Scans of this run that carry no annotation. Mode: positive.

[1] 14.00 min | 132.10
mass: 61.928 62.929 72.930 73.939 90.904 90.910 102.958 103.944 103.955
rel_int: 20 100 6 9 7 10 7 10 43

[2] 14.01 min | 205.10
mass: 93.068 95.083 105.069 123.081 142.074 145.100 149.023 175.108 189.111
rel_int: 6 3 3 100 2 6 5 4 3

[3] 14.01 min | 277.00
mass: 57.070 105.066 109.064 115.057 121.062 133.065 133.098 135.078 160.085 161.070 161.097 163.071 163.086 165.054 175.110 177.138 179.110 187.007 203.106 207.023 219.132 221.115 255.009
rel_int: 13 4 3 4 11 5 10 9 5 11 100 3 3 11 23 4 11 4 58 3 17 50 9

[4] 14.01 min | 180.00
mass: 65.037
rel_int: 100

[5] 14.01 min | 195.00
mass: 51.023 65.039 77.037 91.054 93.036 93.073 95.049 121.029 123.083 149.061 163.072 167.071
rel_int: 11 8 43 3 3 3 64 54 11 42 9 100

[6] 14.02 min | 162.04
mass: 57.935 58.945 65.039 70.060 73.029 89.037 106.073 115.961 116.070 117.059 131.076 132.074 133.096 134.061 134.106 146.080 146.093
rel_int: 2 19 11 4 100 3 10 5 77 7 21 28 8 11 8 12 34

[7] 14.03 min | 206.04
mass: 61.035 73.029 123.077 123.084 124.083 160.094
rel_int: 10 11 18 21 100 16

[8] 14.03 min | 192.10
mass: 105.947 105.954 132.901
rel_int: 45 22 100

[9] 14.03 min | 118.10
mass: 55.936 58.065 59.072 59.930 61.928 71.930 72.936 76.932 83.931
rel_int: 6 100 40 19 24 15 14 33 2

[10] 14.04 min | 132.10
mass: 55.934 62.929 72.927 90.903 103.956
rel_int: 12 100 13 34 32

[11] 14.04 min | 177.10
mass: 55.934 57.932 59.927 65.038 73.048 94.899 121.025 135.927 149.024 159.083
rel_int: 10 7 27 7 11 46 19 100 40 27

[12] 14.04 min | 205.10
mass: 77.040 79.048 91.056 95.087 105.070 123.080 145.067 149.098 157.108 161.102 172.124
rel_int: 2 3 4 6 3 100 5 10 4 4 4

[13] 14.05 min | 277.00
mass: 55.017 57.068 91.053 105.072 111.003 133.091 133.105 135.080 135.115 137.067 141.065 149.091 159.072 159.112 161.095 161.116 163.081 165.056 175.112 175.121 179.108 193.155 203.108 217.852 219.143 221.110 221.125 259.213
rel_int: 3 22 2 8 3 12 3 12 6 9 18 9 13 10 100 3 7 10 14 10 7 4 90 27 10 39 8 4

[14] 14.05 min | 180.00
mass: 73.027 121.085 136.108 138.916
rel_int: 100 32 68 34

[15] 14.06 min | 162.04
mass: 57.935 58.943 59.930 70.066 72.044 73.029 88.072 116.070 131.067 131.081 146.095
rel_int: 4 9 4 18 8 100 9 77 4 8 36

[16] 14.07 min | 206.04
mass: 73.026 123.079 124.085
rel_int: 26 67 100

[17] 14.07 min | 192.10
mass: 150.092
rel_int: 100

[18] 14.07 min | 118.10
mass: 55.935 57.935 58.065 59.072 59.928 61.926 72.939 76.933 89.934
rel_int: 3 14 100 22 23 18 20 31 4

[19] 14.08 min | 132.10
mass: 62.929 90.903 100.931 102.955 103.949 103.958
rel_int: 100 7 11 7 7 11

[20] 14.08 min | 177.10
mass: 51.024 57.936 59.936 67.050 72.937 94.901 107.085 117.069 131.080 135.927 149.015 149.024
rel_int: 16 32 4 23 19 69 6 12 20 100 21 24

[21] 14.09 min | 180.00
mass: 180.169
rel_int: 100

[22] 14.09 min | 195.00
mass: 65.036 77.037 93.037 95.048 117.073 121.028 121.062 123.083 149.060 163.074 167.072 177.056 177.090 177.159
rel_int: 9 39 6 57 2 76 10 4 25 10 100 8 3 3

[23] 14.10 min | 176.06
mass: 134.927
rel_int: 100

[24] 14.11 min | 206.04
mass: 123.082 124.080
rel_int: 75 100

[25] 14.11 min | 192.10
mass: 105.951 149.117
rel_int: 100 59

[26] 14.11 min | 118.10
mass: 58.065 59.071 59.930 61.928 71.929 72.949 76.931
rel_int: 100 43 26 24 8 6 35

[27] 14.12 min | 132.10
mass: 55.932 61.926 62.929 72.932 90.902 103.952 103.960
rel_int: 6 25 100 20 15 17 8

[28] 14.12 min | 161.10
mass: 77.037 84.962 105.071 115.045 119.084 133.066 145.057 145.076 146.078
rel_int: 21 11 12 20 40 100 29 11 22

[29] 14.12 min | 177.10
mass: 57.929 59.049 59.930 94.900 121.027 135.928 149.022 149.029
rel_int: 29 19 4 100 6 73 33 33

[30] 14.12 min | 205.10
mass: 67.053 123.081 133.099 149.026 187.139
rel_int: 4 100 2 4 4

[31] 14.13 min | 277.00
mass: 57.069 57.074 95.049 105.068 119.087 125.058 137.057 147.113 151.071 160.084 161.097 165.053 175.111 191.002 193.119 203.106 203.144 207.027 221.116 258.891
rel_int: 5 2 6 3 3 5 11 3 6 4 13 25 23 6 22 4 4 4 100 23

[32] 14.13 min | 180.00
mass: 108.081
rel_int: 100

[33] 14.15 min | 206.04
mass: 73.032 123.075 124.081 160.096
rel_int: 32 42 100 24

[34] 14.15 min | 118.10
mass: 55.936 56.047 58.065 58.941 59.072 59.930 61.928 71.930 72.936 76.933 89.905 89.938 99.964
rel_int: 7 3 100 5 22 25 16 6 18 23 7 16 5

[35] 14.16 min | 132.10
mass: 61.926 62.928 63.929 90.902 102.955 103.956 103.969
rel_int: 6 100 7 18 3 40 6

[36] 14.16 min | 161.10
mass: 77.038 105.073 115.053 128.059 133.062 133.100 145.060 146.077 161.099
rel_int: 4 18 22 5 39 16 33 22 100

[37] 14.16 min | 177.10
mass: 94.898 100.953 135.923 135.932 149.025
rel_int: 100 12 63 44 64

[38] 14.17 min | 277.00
mass: 57.068 77.049 81.069 113.056 115.053 117.000 127.865 129.063 159.080 159.114 163.083 177.122 179.097 179.110 203.101 203.114 217.857 219.138 221.116 231.097 235.146 235.166 247.127
rel_int: 10 5 5 3 6 6 3 12 10 28 7 4 18 7 8 4 12 18 50 16 8 100 4

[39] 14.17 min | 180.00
mass: 69.068
rel_int: 100

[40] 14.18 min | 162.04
mass: 70.061 70.066 73.027 99.969 103.059 116.069 126.970 132.076 144.084 146.094 147.074 147.102
rel_int: 17 12 100 11 11 99 4 4 4 9 13 4

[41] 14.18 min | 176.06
mass: 95.059 120.088 146.103
rel_int: 27 91 100

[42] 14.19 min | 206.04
mass: 68.056 75.947 124.086 150.028 160.092 164.986
rel_int: 18 26 100 9 19 19

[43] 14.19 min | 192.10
mass: 192.159
rel_int: 100

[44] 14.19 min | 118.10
mass: 55.935 56.050 57.935 58.064 59.072 59.930 71.927 72.938 76.932
rel_int: 5 9 2 100 44 34 5 16 45

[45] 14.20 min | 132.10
mass: 55.930 61.928 62.928 90.895 90.901 102.956 103.955
rel_int: 7 14 100 7 9 19 17

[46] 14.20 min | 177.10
mass: 77.038 91.055 94.892 94.902 100.958 107.082 121.031 121.103 135.078 135.926 149.022 177.103
rel_int: 11 29 8 30 20 29 9 9 5 100 30 5

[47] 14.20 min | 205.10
mass: 93.065 105.071 123.079 129.066 147.073 149.022 187.095
rel_int: 3 5 100 5 3 4 2

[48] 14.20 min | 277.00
mass: 57.069 105.072 129.068 131.083 142.077 159.083 159.117 177.094 177.128 179.104 183.117 201.122 217.159 219.137 235.169
rel_int: 7 3 3 5 2 4 3 3 3 17 6 3 5 7 100

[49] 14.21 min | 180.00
mass: 97.938 108.084 138.966 162.083
rel_int: 58 61 23 100

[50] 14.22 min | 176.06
mass: 73.025 158.041
rel_int: 34 100

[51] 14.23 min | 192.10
mass: 73.030 81.066
rel_int: 95 100

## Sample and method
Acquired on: ABI Sciex 5600 TripleTOF
Run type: standard
Run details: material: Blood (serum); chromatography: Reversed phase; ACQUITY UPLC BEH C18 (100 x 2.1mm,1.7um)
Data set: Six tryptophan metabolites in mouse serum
